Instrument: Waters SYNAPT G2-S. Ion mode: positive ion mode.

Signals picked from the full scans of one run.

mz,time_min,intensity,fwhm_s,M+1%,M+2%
129.069,5.89,1.2e3,13,-,-
372.236,5.89,1.2e3,17,-,-
356.242,5.89,1.2e3,15,-,-
245.116,5.89,7.7e2,25,-,-
163.112,5.89,6.0e2,28,-,-
205.123,5.89,5.3e2,41,-,-
587.243,5.95,1.6e3,32,-,-
581.232,5.95,1.5e3,37,-,-
247.133,5.95,1.4e3,21,-,-
283.205,5.95,9.8e2,32,-,-
337.159,5.95,7.2e2,35,-,-
217.105,5.95,5.6e2,81,-,-
207.137,5.95,5.1e2,33,-,-
166.086,6.03,1.9e3,17,-,-
449.142,6.03,1.4e3,17,-,-
475.185,6.03,1.3e3,20,-,-
201.128,6.03,1.3e3,32,-,-
154.966,6.03,1.0e3,29,-,-
141.019,6.03,8.1e2,74,-,-
214.986,6.03,7.9e2,20,-,-
196.976,6.03,7.9e2,20,-,-
499.211,6.03,6.7e2,40,-,-
377.195,6.09,1.8e3,24,-,-
311.183,6.09,1.8e3,24,-,-
236.169,6.09,1.6e3,37,-,-
324.183,6.09,1.1e3,42,-,-
217.159,6.17,1.9e3,33,-,-
130.051,6.17,1.1e3,102,-,-
219.138,6.17,9.5e2,69,-,-
414.269,6.17,8.8e2,97,-,-
317.211,6.17,6.9e2,20,-,-
467.188,6.23,1.6e3,37,-,-
135.081,6.23,1.4e3,49,-,-
311.147,6.23,1.3e3,37,-,-
325.198,6.23,1.3e3,49,-,-
363.178,6.23,1.1e3,62,-,-
152.061,6.23,5.2e2,29,-,-
393.224,6.28,2.1e3,24,-,-
293.173,6.28,2.0e3,33,-,-
397.255,6.28,1.8e3,49,-,-
149.096,6.28,1.6e3,66,-,-
329.210,6.28,1.5e3,41,-,-
135.117,6.28,1.3e3,42,-,-
427.135,6.28,1.2e3,24,-,-
301.140,6.28,9.2e2,42,-,-
301.075,6.28,8.7e2,145,-,-
207.101,6.28,8.1e2,44,-,-
329.154,6.28,7.4e2,69,-,-
277.178,6.28,7.3e2,69,-,-
148.113,6.28,7.0e2,49,-,-
193.159,6.28,6.9e2,32,-,-
339.177,6.28,6.4e2,65,-,-
355.136,6.37,2.1e3,22,-,-
461.178,6.37,2.1e3,17,-,-
172.976,6.37,2.0e3,36,-,-
119.086,6.37,1.8e3,66,-,-
131.086,6.37,1.7e3,70,-,-
171.118,6.37,1.7e3,20,-,-
232.996,6.37,1.5e3,57,-,-
409.147,6.37,1.3e3,49,-,-
553.260,6.37,1.2e3,45,-,-
247.095,6.37,1.2e3,45,-,-
211.148,6.37,1.1e3,61,-,-
259.167,6.37,1.1e3,49,-,-
137.096,6.37,9.8e2,37,-,-
273.147,6.37,9.5e2,29,-,-
305.135,6.37,9.2e2,25,-,-
203.143,6.37,9.2e2,65,-,-
143.086,6.37,8.8e2,72,-,-
307.152,6.37,8.5e2,57,-,-
441.172,6.37,8.0e2,52,-,-
215.143,6.37,7.6e2,54,-,-
155.086,6.37,5.9e2,41,-,-
401.214,6.42,1.8e3,24,-,-
180.102,6.42,1.5e3,37,-,-
239.163,6.42,1.4e3,41,-,-
181.122,6.42,1.1e3,22,-,-
261.185,6.42,1.0e3,37,-,-
409.219,6.42,1.0e3,57,-,-
351.179,6.42,9.2e2,45,-,-
221.117,6.42,7.6e2,29,-,-
251.163,6.42,7.1e2,70,-,-
395.205,6.50,1.9e3,22,-,-
279.158,6.50,1.7e3,62,-,-
229.159,6.50,1.7e3,12,-,-
247.169,6.50,1.7e3,45,-,-
447.161,6.50,1.4e3,57,-,-
231.138,6.50,1.3e3,49,-,-
335.183,6.50,1.3e3,33,-,-
165.070,6.50,1.2e3,90,-,-
397.182,6.50,9.8e2,29,-,-
205.122,6.50,9.7e2,50,-,-
187.112,6.50,7.0e2,29,-,-
173.096,6.50,6.9e2,32,-,-
283.170,6.50,6.1e2,33,-,-
395.239,6.56,2.1e3,52,-,-
233.153,6.56,1.9e3,41,-,-
543.182,6.56,1.8e3,20,-,-
245.154,6.56,1.3e3,72,-,-
249.148,6.56,1.3e3,65,-,-
